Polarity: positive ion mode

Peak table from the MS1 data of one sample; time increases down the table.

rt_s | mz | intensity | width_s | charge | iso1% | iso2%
489 | 102.034 | 6.1e0 | 4 | - | - | -
489 | 176.976 | 6.1e0 | 3 | - | - | -
489 | 169.980 | 1.6e1 | 6 | - | - | -
490 | 111.522 | 1.1e1 | 3 | - | - | -
490 | 149.964 | 6.3e0 | 3 | - | - | -
490 | 185.990 | 2.1e1 | 3 | - | - | -
490 | 208.956 | 4.1e0 | 10 | - | - | -
491 | 258.894 | 9.1e0 | 5 | - | - | -
491 | 125.975 | 6.1e0 | 3 | - | - | -
491 | 129.957 | 4.1e0 | 5 | - | - | -
492 | 145.926 | 6.4e0 | 3 | - | - | -
492 | 102.012 | 5.1e0 | 4 | - | - | -
492 | 159.970 | 1.2e1 | 5 | - | - | -
492 | 171.990 | 1.1e1 | 2 | - | - | -
492 | 236.948 | 8.1e0 | 2 | - | - | -
493 | 201.016 | 2.4e1 | 5 | - | - | -
493 | 158.007 | 1.4e1 | 11 | - | - | -
494 | 102.097 | 2.2e1 | 11 | - | - | -
494 | 111.986 | 2.0e1 | 8 | - | - | -
494 | 303.891 | 6.1e0 | 7 | - | - | -
494 | 113.019 | 6.1e0 | 4 | - | - | -
495 | 169.984 | 1.4e1 | 5 | - | - | -
495 | 156.971 | 9.9e0 | 5 | - | - | -
495 | 182.989 | 2.8e1 | 10 | - | - | -
495 | 100.513 | 1.7e1 | 7 | - | - | -
495 | 158.012 | 1.3e1 | 2 | - | - | -
495 | 107.079 | 6.1e0 | 6 | - | - | -
495 | 143.045 | 6.1e0 | 4 | - | - | -
495 | 156.012 | 5.1e0 | 5 | - | - | -
496 | 148.976 | 4.1e0 | 5 | - | - | -
497 | 143.967 | 1.7e1 | 8 | - | - | -
497 | 124.959 | 5.1e0 | 3 | - | - | -
497 | 149.036 | 5.1e0 | 4 | - | - | -
499 | 241.888 | 1.5e1 | 3 | - | - | -
499 | 199.992 | 5.5e0 | 2 | - | - | -
499 | 153.981 | 5.1e0 | 4 | - | - | -
499 | 275.891 | 6.1e0 | 4 | - | - | -
500 | 155.004 | 3.4e1 | 6 | - | - | -
500 | 182.987 | 2.6e1 | 6 | - | - | -
500 | 102.093 | 1.7e1 | 3 | - | - | -
500 | 130.015 | 7.1e0 | 4 | - | - | -
500 | 140.955 | 8.1e0 | 4 | - | - | -
501 | 111.524 | 1.1e1 | 4 | - | - | -
501 | 101.072 | 4.1e0 | 6 | - | - | -
501 | 169.983 | 1.5e1 | 5 | - | - | -
501 | 156.997 | 7.1e0 | 3 | - | - | -
501 | 366.145 | 5.1e0 | 3 | - | - | -
502 | 142.966 | 1.5e1 | 13 | - | - | -
502 | 172.004 | 7.1e0 | 4 | - | - | -
502 | 117.972 | 4.4e0 | 5 | - | - | -
503 | 155.001 | 3.3e1 | 4 | - | - | -
503 | 143.966 | 1.6e1 | 5 | - | - | -
504 | 258.889 | 9.1e0 | 5 | - | - | -
505 | 184.992 | 1.5e1 | 6 | - | - | -
505 | 102.036 | 5.4e0 | 7 | - | - | -
505 | 130.974 | 4.3e1 | 4 | - | - | -
505 | 547.305 | 5.1e0 | 5 | - | - | -
506 | 124.964 | 5.1e0 | 3 | - | - | -
506 | 126.959 | 7.1e0 | 7 | - | - | -
506 | 100.017 | 5.1e0 | 8 | - | - | -
507 | 497.321 | 8.1e0 | 3 | - | - | -
507 | 117.939 | 5.9e0 | 3 | - | - | -
507 | 186.963 | 4.0e1 | 20 | - | - | -
507 | 149.960 | 7.1e0 | 4 | - | - | -
508 | 102.096 | 2.1e1 | 10 | - | - | -
508 | 113.018 | 1.0e1 | 3 | - | - | -
508 | 258.901 | 9.1e0 | 4 | - | - | -
509 | 201.012 | 2.3e1 | 5 | - | - | -
509 | 128.954 | 4.2e1 | 4 | - | - | -
509 | 115.967 | 1.6e1 | 19 | - | - | -
510 | 114.976 | 9.1e0 | 3 | - | - | -
511 | 158.002 | 1.3e1 | 4 | - | - | -
511 | 140.997 | 6.1e0 | 5 | - | - | -
512 | 130.970 | 3.7e1 | 6 | - | - | -
513 | 163.997 | 6.1e0 | 5 | - | - | -
513 | 111.984 | 2.0e1 | 7 | - | - | -
515 | 143.969 | 1.5e1 | 3 | - | - | -
515 | 112.515 | 7.1e0 | 4 | - | - | -
515 | 187.951 | 5.1e0 | 3 | - | - | -
515 | 128.956 | 4.6e1 | 15 | - | - | -
515 | 114.974 | 1.0e1 | 9 | - | - | -
515 | 112.966 | 8.1e0 | 4 | - | - | -
517 | 111.526 | 1.5e1 | 6 | - | - | -
518 | 166.000 | 5.1e0 | 5 | - | - | -
518 | 243.902 | 6.3e0 | 3 | - | - | -
518 | 208.952 | 6.1e0 | 6 | - | - | -
519 | 102.131 | 6.5e0 | 3 | - | - | -
519 | 113.060 | 5.1e0 | 4 | - | - | -
519 | 102.013 | 6.1e0 | 4 | - | - | -
521 | 102.093 | 2.3e1 | 7 | - | - | -
521 | 139.990 | 1.9e1 | 5 | - | - | -
521 | 130.972 | 3.7e1 | 7 | - | - | -
522 | 138.988 | 4.4e0 | 6 | - | - | -
522 | 112.963 | 1.2e1 | 6 | - | - | -
522 | 236.945 | 7.1e0 | 6 | - | - | -
522 | 100.014 | 5.1e0 | 5 | - | - | -
523 | 102.096 | 1.6e1 | 2 | - | - | -
523 | 112.524 | 9.1e0 | 3 | - | - | -
523 | 145.941 | 1.3e1 | 6 | - | - | -
524 | 115.966 | 2.1e1 | 9 | - | - | -
524 | 130.008 | 5.1e0 | 4 | - | - | -
524 | 115.970 | 2.1e1 | 11 | - | - | -
525 | 111.984 | 1.8e1 | 13 | - | - | -
525 | 182.987 | 3.4e1 | 6 | - | - | -
525 | 110.019 | 2.7e1 | 5 | - | - | -
525 | 111.520 | 1.4e1 | 8 | - | - | -
525 | 153.984 | 9.1e0 | 3 | - | - | -
526 | 110.023 | 2.4e1 | 6 | - | - | -
529 | 100.513 | 2.3e1 | 5 | - | - | -
529 | 275.204 | 1.1e1 | 4 | - | - | -
529 | 145.937 | 8.1e0 | 5 | - | - | -
529 | 185.990 | 1.1e1 | 7 | - | - | -
531 | 100.012 | 6.1e0 | 8 | - | - | -
531 | 128.955 | 3.9e1 | 15 | - | - | -
531 | 112.961 | 1.2e1 | 3 | - | - | -
531 | 184.993 | 1.1e1 | 4 | - | - | -
532 | 130.971 | 3.6e1 | 13 | - | - | -
532 | 155.004 | 2.9e1 | 13 | - | - | -
532 | 185.996 | 1.0e1 | 4 | - | - | -
532 | 172.011 | 7.1e0 | 4 | - | - | -
534 | 126.959 | 6.1e0 | 6 | - | - | -
535 | 172.000 | 7.2e0 | 4 | - | - | -
535 | 110.528 | 4.1e0 | 3 | - | - | -
536 | 142.972 | 1.1e1 | 3 | - | - | -
536 | 182.987 | 2.4e1 | 10 | - | - | -
537 | 201.014 | 2.9e1 | 9 | - | - | -
537 | 113.017 | 8.1e0 | 2 | - | - | -
537 | 102.012 | 5.1e0 | 4 | - | - | -
538 | 109.022 | 7.0e0 | 3 | - | - | -
539 | 241.892 | 1.4e1 | 6 | - | - | -
540 | 113.020 | 9.9e0 | 5 | - | - | -
540 | 101.010 | 4.1e0 | 6 | - | - | -
540 | 121.068 | 3.4e1 | 9 | - | - | -
540 | 158.005 | 1.3e1 | 3 | - | - | -
540 | 265.115 | 6.1e0 | 6 | - | - | -
541 | 267.128 | 3.5e1 | 9 | - | - | -
541 | 369.188 | 1.9e1 | 4 | - | - | -
541 | 487.106 | 1.6e1 | 4 | - | - | -
541 | 475.266 | 1.4e1 | 4 | - | - | -
541 | 185.985 | 1.2e1 | 4 | - | - | -
542 | 790.394 | 1.7e1 | 5 | - | - | -
542 | 117.962 | 8.1e0 | 5 | - | - | -
542 | 102.506 | 4.1e0 | 4 | - | - | -
543 | 474.256 | 4.7e1 | 11 | - | - | -
543 | 186.964 | 3.2e1 | 4 | - | - | -
543 | 488.270 | 1.5e1 | 4 | - | - | -
544 | 186.959 | 3.3e1 | 9 | - | - | -
544 | 410.175 | 1.9e1 | 9 | - | - | -
544 | 172.005 | 7.3e0 | 4 | - | - | -
544 | 100.954 | 4.1e0 | 3 | - | - | -
545 | 281.106 | 1.7e1 | 4 | - | - | -
545 | 100.012 | 4.1e0 | 3 | - | - | -
546 | 102.092 | 1.6e1 | 7 | - | - | -
546 | 433.247 | 4.4e1 | 9 | - | - | -
546 | 111.988 | 2.3e1 | 4 | - | - | -
546 | 137.993 | 9.5e0 | 4 | - | - | -
547 | 434.235 | 1.0e1 | 8 | - | - | -
547 | 149.026 | 6.5e0 | 7 | - | - | -
547 | 100.512 | 2.3e1 | 16 | - | - | -
547 | 112.518 | 8.8e0 | 6 | - | - | -
548 | 110.020 | 2.7e1 | 22 | - | - | -
548 | 147.960 | 6.1e0 | 4 | - | - | -
549 | 147.066 | 7.1e0 | 9 | - | - | -
550 | 154.999 | 3.2e1 | 8 | - | - | -
550 | 404.214 | 2.2e1 | 3 | - | - | -
550 | 159.968 | 1.2e1 | 5 | - | - | -
551 | 257.890 | 4.1e0 | 3 | - | - | -
552 | 486.104 | 1.4e1 | 3 | - | - | -
552 | 487.108 | 8.1e0 | 6 | - | - | -
552 | 303.905 | 6.7e0 | 4 | - | - | -
553 | 186.964 | 2.8e1 | 7 | - | - | -
553 | 201.015 | 2.7e1 | 3 | - | - | -
553 | 141.002 | 8.7e0 | 3 | - | - | -
553 | 125.965 | 4.1e0 | 7 | - | - | -
554 | 111.989 | 1.7e1 | 6 | - | - | -
554 | 185.986 | 1.5e1 | 5 | - | - | -
554 | 112.965 | 1.2e1 | 8 | - | - | -
554 | 425.145 | 1.0e1 | 3 | - | - | -
555 | 102.035 | 5.1e0 | 4 | - | - | -
555 | 121.071 | 2.3e1 | 4 | - | - | -
555 | 139.997 | 2.0e1 | 3 | - | - | -
555 | 101.071 | 9.1e0 | 5 | - | - | -
555 | 321.046 | 4.1e0 | 4 | - | - | -
556 | 121.066 | 2.5e1 | 9 | - | - | -
557 | 419.229 | 2.6e1 | 4 | - | - | -
557 | 169.974 | 9.1e0 | 4 | - | - | -
558 | 143.966 | 1.6e1 | 4 | - | - | -
559 | 102.097 | 1.7e1 | 4 | - | - | -
559 | 112.516 | 8.1e0 | 4 | - | - | -
560 | 201.010 | 2.0e1 | 4 | - | - | -
560 | 113.016 | 1.2e1 | 11 | - | - | -
560 | 130.016 | 7.1e0 | 3 | - | - | -
561 | 172.001 | 1.0e1 | 3 | - | - | -
561 | 102.131 | 5.1e0 | 5 | - | - | -
561 | 184.993 | 1.9e1 | 6 | - | - | -
562 | 155.001 | 2.9e1 | 8 | - | - | -
562 | 201.015 | 2.4e1 | 6 | - | - | -
563 | 202.011 | 5.8e0 | 4 | - | - | -
563 | 102.094 | 1.6e1 | 8 | - | - | -
564 | 111.982 | 1.2e1 | 4 | - | - | -
565 | 185.989 | 1.5e1 | 8 | - | - | -
565 | 186.968 | 3.4e1 | 3 | - | - | -
567 | 139.989 | 2.7e1 | 10 | - | - | -
567 | 126.961 | 7.1e0 | 4 | - | - | -
567 | 145.933 | 1.0e1 | 5 | - | - | -
568 | 201.012 | 2.6e1 | 7 | - | - | -
568 | 184.995 | 1.2e1 | 7 | - | - | -
568 | 226.168 | 5.1e0 | 5 | - | - | -
569 | 115.965 | 1.7e1 | 8 | - | - | -
569 | 100.018 | 6.0e0 | 10 | - | - | -
570 | 169.979 | 1.3e1 | 6 | - | - | -
570 | 128.956 | 4.2e1 | 28 | - | - | -
570 | 112.963 | 1.4e1 | 10 | - | - | -
570 | 117.970 | 1.0e1 | 8 | - | - | -
570 | 303.886 | 5.1e0 | 5 | - | - | -
570 | 337.285 | 4.1e0 | 4 | - | - | -
571 | 143.964 | 2.2e1 | 8 | - | - | -
571 | 113.019 | 9.1e0 | 7 | - | - | -
571 | 101.010 | 4.1e0 | 3 | - | - | -
571 | 127.966 | 4.1e0 | 5 | - | - | -
573 | 186.961 | 2.8e1 | 17 | - | - | -
573 | 184.991 | 1.4e1 | 8 | - | - | -
573 | 149.024 | 5.1e0 | 4 | - | - | -
573 | 171.147 | 5.1e0 | 2 | - | - | -
573 | 110.018 | 1.7e1 | 4 | - | - | -
573 | 111.989 | 1.2e1 | 5 | - | - | -
573 | 275.208 | 9.1e0 | 3 | - | - | -
573 | 147.965 | 6.7e0 | 2 | - | - | -
574 | 114.978 | 5.1e0 | 3 | - | - | -
574 | 115.970 | 1.8e1 | 8 | - | - | -
574 | 140.954 | 5.1e0 | 4 | - | - | -
575 | 182.988 | 2.0e1 | 2 | - | - | -
575 | 131.974 | 5.1e0 | 5 | - | - | -
575 | 194.123 | 4.4e0 | 2 | - | - | -
575 | 102.130 | 1.2e1 | 5 | - | - | -
575 | 102.030 | 6.1e0 | 6 | - | - | -
575 | 149.948 | 5.1e0 | 5 | - | - | -
578 | 130.021 | 5.1e0 | 4 | - | - | -
578 | 115.964 | 1.1e1 | 4 | - | - | -
579 | 112.964 | 7.2e0 | 4 | - | - | -
580 | 130.971 | 3.5e1 | 27 | - | - | -
580 | 182.989 | 2.8e1 | 6 | - | - | -
580 | 111.988 | 1.6e1 | 7 | - | - | -
580 | 102.094 | 1.5e1 | 12 | - | - | -
581 | 143.959 | 1.1e1 | 7 | - | - | -
581 | 101.068 | 8.1e0 | 6 | - | - | -
582 | 169.984 | 1.4e1 | 7 | - | - | -
582 | 102.508 | 4.1e0 | 7 | - | - | -
582 | 100.016 | 6.9e0 | 9 | - | - | -
583 | 117.941 | 4.9e0 | 5 | - | - | -
584 | 115.968 | 2.1e1 | 10 | - | - | -
584 | 114.980 | 7.6e0 | 4 | - | - | -
584 | 153.979 | 6.5e0 | 4 | - | - | -
586 | 128.955 | 4.2e1 | 4 | - | - | -
586 | 102.095 | 1.5e1 | 8 | - | - | -
587 | 111.523 | 2.0e1 | 15 | - | - | -
587 | 107.073 | 4.1e0 | 7 | - | - | -
588 | 183.088 | 1.5e1 | 7 | - | - | -
589 | 110.019 | 2.3e1 | 6 | - | - | -
589 | 201.012 | 2.0e1 | 6 | - | - | -
589 | 101.008 | 5.1e0 | 4 | - | - | -
589 | 101.072 | 5.1e0 | 5 | - | - | -
589 | 182.993 | 2.2e1 | 3 | - | - | -
589 | 139.991 | 2.0e1 | 8 | - | - | -
589 | 125.971 | 6.1e0 | 4 | - | - | -
589 | 102.017 | 4.6e0 | 4 | - | - | -
591 | 154.995 | 2.6e1 | 4 | - | - | -
592 | 184.989 | 1.4e1 | 4 | - | - | -
592 | 145.962 | 9.1e0 | 5 | - | - | -
593 | 137.966 | 5.1e0 | 5 | - | - | -
593 | 128.956 | 3.7e1 | 26 | - | - | -
593 | 171.151 | 4.1e0 | 6 | - | - | -
594 | 183.077 | 1.5e1 | 8 | - | - | -
595 | 100.014 | 6.1e0 | 5 | - | - | -
595 | 153.976 | 4.1e0 | 3 | - | - | -
595 | 114.969 | 4.1e0 | 4 | - | - | -
595 | 139.989 | 2.4e1 | 5 | - | - | -
595 | 117.963 | 8.1e0 | 4 | - | - | -
596 | 112.517 | 9.1e0 | 4 | - | - | -
597 | 101.509 | 5.1e0 | 11 | - | - | -
597 | 102.095 | 2.0e1 | 2 | - | - | -
597 | 145.928 | 5.1e0 | 6 | - | - | -
598 | 102.036 | 9.1e0 | 10 | - | - | -
598 | 149.960 | 9.1e0 | 3 | - | - | -
599 | 113.018 | 1.0e1 | 7 | - | - | -
599 | 110.022 | 3.1e1 | 39 | - | - | -
599 | 169.979 | 1.0e1 | 4 | - | - | -
600 | 460.282 | 2.1e1 | 6 | - | - | -
600 | 111.524 | 1.2e1 | 3 | - | - | -
600 | 101.071 | 9.1e0 | 5 | - | - | -
601 | 110.020 | 3.1e1 | 34 | - | - | -
601 | 112.965 | 8.7e0 | 5 | - | - | -
601 | 149.950 | 4.1e0 | 3 | - | - | -
601 | 107.072 | 9.1e0 | 3 | - | - | -
601 | 145.960 | 5.1e0 | 6 | - | - | -
602 | 171.995 | 7.1e0 | 4 | - | - | -
602 | 183.086 | 1.4e1 | 5 | - | - | -
602 | 102.130 | 4.5e0 | 4 | - | - | -
603 | 158.008 | 1.4e1 | 2 | - | - | -
603 | 125.972 | 5.1e0 | 8 | - | - | -
604 | 139.990 | 2.4e1 | 3 | - | - | -
604 | 126.967 | 6.1e0 | 9 | - | - | -
605 | 111.520 | 1.6e1 | 5 | - | - | -
605 | 117.967 | 6.2e0 | 7 | - | - | -
605 | 143.966 | 2.4e1 | 17 | - | - | -
605 | 153.991 | 4.5e0 | 6 | - | - | -
606 | 184.991 | 2.0e1 | 9 | - | - | -
606 | 112.964 | 1.0e1 | 4 | - | - | -
606 | 346.301 | 2.0e1 | 6 | - | - | -
606 | 241.891 | 1.8e1 | 5 | 1 | 17 | -
607 | 130.971 | 3.0e1 | 10 | - | - | -
607 | 146.989 | 6.1e0 | 3 | - | - | -
607 | 100.012 | 1.1e1 | 5 | - | - | -
607 | 111.118 | 6.7e0 | 4 | - | - | -
608 | 156.977 | 8.1e0 | 4 | - | - | -
609 | 141.004 | 9.1e0 | 3 | - | - | -
609 | 153.977 | 7.1e0 | 4 | - | - | -
609 | 112.969 | 6.6e0 | 3 | - | - | -
610 | 139.992 | 3.5e1 | 3 | - | - | -
610 | 677.354 | 8.0e0 | 6 | - | - | -
610 | 360.318 | 1.9e1 | 8 | 1 | 26 | -
610 | 139.021 | 6.1e0 | 3 | - | - | -
611 | 111.524 | 1.8e1 | 7 | - | - | -
611 | 366.144 | 1.3e1 | 6 | - | - | -
611 | 143.043 | 4.1e0 | 5 | - | - | -
611 | 497.316 | 2.8e1 | 4 | - | - | -
611 | 731.299 | 1.5e1 | 3 | - | - | -
611 | 101.074 | 6.1e0 | 7 | - | - | -
611 | 155.979 | 5.6e0 | 4 | - | - | -
611 | 172.005 | 4.1e0 | 5 | - | - | -
612 | 144.983 | 8.1e0 | 4 | - | - | -
612 | 102.506 | 5.1e0 | 4 | - | - | -
612 | 112.966 | 1.1e1 | 4 | - | - | -
613 | 337.246 | 1.9e1 | 6 | - | - | -
613 | 677.371 | 1.1e1 | 4 | - | - | -
614 | 111.521 | 1.8e1 | 3 | - | - | -
614 | 367.153 | 1.7e1 | 5 | - | - | -
614 | 130.010 | 5.1e0 | 5 | - | - | -
614 | 113.964 | 4.6e1 | 3 | - | - | -
614 | 694.402 | 3.0e1 | 8 | - | - | -
614 | 145.951 | 1.2e1 | 6 | - | - | -
615 | 184.985 | 1.9e1 | 8 | - | - | -
615 | 144.987 | 6.1e0 | 3 | - | - | -
615 | 346.307 | 2.2e1 | 10 | - | - | -
615 | 241.888 | 1.4e1 | 8 | - | - | -
615 | 102.127 | 6.1e0 | 5 | - | - | -
616 | 659.350 | 1.9e1 | 5 | - | - | -
616 | 303.889 | 6.1e0 | 3 | - | - | -
616 | 149.948 | 4.1e0 | 4 | - | - | -
617 | 130.972 | 2.7e1 | 11 | - | - | -
617 | 404.349 | 1.0e1 | 8 | - | - | -
618 | 476.284 | 3.9e1 | 8 | - | - | -
618 | 147.966 | 5.1e0 | 4 | - | - | -
618 | 100.512 | 2.9e1 | 12 | - | - | -
618 | 335.261 | 1.4e1 | 8 | - | - | -
618 | 114.970 | 8.1e0 | 10 | - | - | -
619 | 201.011 | 2.2e1 | 11 | - | - | -
620 | 102.134 | 4.1e0 | 4 | - | - | -
620 | 112.522 | 1.3e1 | 16 | - | - | -
620 | 110.518 | 4.1e0 | 4 | - | - | -
621 | 111.526 | 1.9e1 | 4 | - | - | -
621 | 100.014 | 9.0e0 | 5 | - | - | -
621 | 128.955 | 3.0e1 | 9 | - | - | -
621 | 367.142 | 1.0e1 | 4 | - | - | -
622 | 571.233 | 5.1e0 | 11 | - | - | -
622 | 139.990 | 2.8e1 | 9 | - | - | -
622 | 143.958 | 1.6e1 | 6 | - | - | -
623 | 497.305 | 1.3e1 | 5 | - | - | -
623 | 493.299 | 4.1e0 | 6 | - | - | -
623 | 101.079 | 8.1e0 | 5 | - | - | -
623 | 163.998 | 5.0e0 | 3 | - | - | -
624 | 169.988 | 1.3e1 | 6 | - | - | -
624 | 111.521 | 1.9e1 | 10 | - | - | -
624 | 368.297 | 5.1e0 | 4 | - | - | -
624 | 126.965 | 4.1e0 | 4 | - | - | -
625 | 184.976 | 1.1e1 | 5 | - | - | -
625 | 139.995 | 2.8e1 | 14 | - | - | -
626 | 415.196 | 6.1e0 | 4 | - | - | -
626 | 186.966 | 2.5e1 | 4 | - | - | -
626 | 337.250 | 1.8e1 | 4 | - | - | -
626 | 169.980 | 9.1e0 | 8 | - | - | -
626 | 309.214 | 4.1e0 | 6 | - | - | -
627 | 101.014 | 5.1e0 | 4 | - | - | -
627 | 730.292 | 3.9e1 | 7 | 1 | 69 | -
627 | 127.973 | 5.1e0 | 2 | - | - | -
628 | 101.070 | 7.3e0 | 3 | - | - | -
628 | 261.234 | 1.9e1 | 3 | - | - | -
628 | 521.279 | 8.1e0 | 3 | - | - | -
628 | 171.155 | 5.1e0 | 5 | - | - | -
629 | 111.988 | 2.1e1 | 4 | - | - | -
629 | 114.974 | 5.1e0 | 5 | - | - | -
629 | 700.360 | 1.7e1 | 5 | - | - | -
630 | 366.156 | 1.1e1 | 7 | - | - | -
630 | 390.318 | 1.2e1 | 5 | - | - | -
630 | 113.016 | 1.0e1 | 4 | - | - | -
631 | 110.519 | 6.1e0 | 4 | - | - | -
631 | 242.895 | 6.1e0 | 5 | - | - | -
631 | 201.010 | 1.5e1 | 4 | - | - | -
631 | 213.151 | 6.1e0 | 2 | - | - | -
632 | 100.511 | 2.7e1 | 23 | - | - | -
